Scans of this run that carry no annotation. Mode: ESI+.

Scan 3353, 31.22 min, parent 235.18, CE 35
-----
86.09|1.00
-----

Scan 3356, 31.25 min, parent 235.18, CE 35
-----
86.10|1.00
-----

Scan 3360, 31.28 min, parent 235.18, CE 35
-----
86.09|1.00
-----

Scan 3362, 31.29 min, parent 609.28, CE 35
-----
448.20|1.00
397.22|0.94
577.23|0.24
195.13|0.15
436.13|0.13
365.24|0.12
368.21|0.11
236.14|0.07
434.23|0.03
-----

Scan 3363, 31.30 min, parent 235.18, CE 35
-----
86.09|1.00
-----

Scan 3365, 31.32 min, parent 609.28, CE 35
-----
397.24|1.00
448.21|0.99
577.25|0.25
436.20|0.14
195.07|0.14
365.23|0.13
368.20|0.10
236.21|0.07
-----

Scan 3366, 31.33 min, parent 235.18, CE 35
-----
86.08|1.00
-----

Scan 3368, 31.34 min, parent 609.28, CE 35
-----
448.31|1.00
397.24|0.93
577.38|0.24
195.17|0.14
368.26|0.12
436.26|0.12
365.22|0.12
236.25|0.07
434.22|0.04
-----

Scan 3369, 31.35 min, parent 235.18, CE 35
-----
86.08|1.00
-----

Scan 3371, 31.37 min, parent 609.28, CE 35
-----
397.23|1.00
448.24|0.94
577.29|0.24
195.07|0.14
436.18|0.12
365.22|0.12
368.30|0.11
236.25|0.07
434.22|0.03
-----

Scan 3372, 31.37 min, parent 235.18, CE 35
-----
86.08|1.00
-----

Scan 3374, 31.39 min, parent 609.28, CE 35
-----
397.23|1.00
448.22|1.00
577.27|0.25
195.09|0.15
436.27|0.13
365.18|0.13
368.25|0.11
236.13|0.08
-----

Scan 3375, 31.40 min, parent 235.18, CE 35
-----
86.09|1.00
-----

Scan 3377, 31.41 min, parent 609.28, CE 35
-----
448.23|1.00
397.25|0.97
577.28|0.26
195.09|0.14
365.27|0.13
436.19|0.12
368.24|0.11
236.21|0.08
592.28|0.03
174.20|0.03
-----

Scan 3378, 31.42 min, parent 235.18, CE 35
-----
86.07|1.00
-----

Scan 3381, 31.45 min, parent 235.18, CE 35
-----
86.08|1.00
-----

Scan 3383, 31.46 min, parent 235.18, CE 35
-----
86.08|1.00
-----

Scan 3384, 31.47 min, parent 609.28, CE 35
-----
397.21|1.00
448.23|1.00
577.30|0.27
195.07|0.14
436.27|0.13
365.19|0.12
368.18|0.11
236.14|0.07
591.34|0.03
-----

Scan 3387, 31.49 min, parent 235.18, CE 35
-----
86.10|1.00
-----

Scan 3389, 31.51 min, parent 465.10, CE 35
-----
303.11|1.00
-----

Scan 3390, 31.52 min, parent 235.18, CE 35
-----
86.10|1.00
-----

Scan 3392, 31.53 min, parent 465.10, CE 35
-----
303.08|1.00
-----

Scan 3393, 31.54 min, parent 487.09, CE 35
-----
325.08|1.00
185.11|0.90
459.18|0.05
-----

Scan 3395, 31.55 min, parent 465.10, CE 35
-----
303.11|1.00
-----

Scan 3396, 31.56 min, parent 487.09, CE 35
-----
325.10|1.00
185.13|0.90
459.07|0.05
-----

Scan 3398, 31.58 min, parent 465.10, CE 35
-----
303.11|1.00
-----

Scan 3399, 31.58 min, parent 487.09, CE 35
-----
325.10|1.00
185.05|0.84
405.72|0.05
459.14|0.04
-----

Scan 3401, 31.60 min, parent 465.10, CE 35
-----
303.10|1.00
-----

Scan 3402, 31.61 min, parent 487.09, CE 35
-----
325.00|1.00
185.07|0.88
459.09|0.05
-----

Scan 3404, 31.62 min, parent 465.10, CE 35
-----
303.08|1.00
-----

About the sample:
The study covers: Glycyrrhiza glabra, Glycyrrhiza pallidiflora, Glycyrrhiza uralensis
Acquired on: LTQ-FT (Thermo Fisher Scientific)
Run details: tissue: leaf; organism: Glycyrrhiza uralensis; isolate: KDRI2022_SE34_GU0001
Study: Comparison of leaf metabolits among Glycyrrhiza species
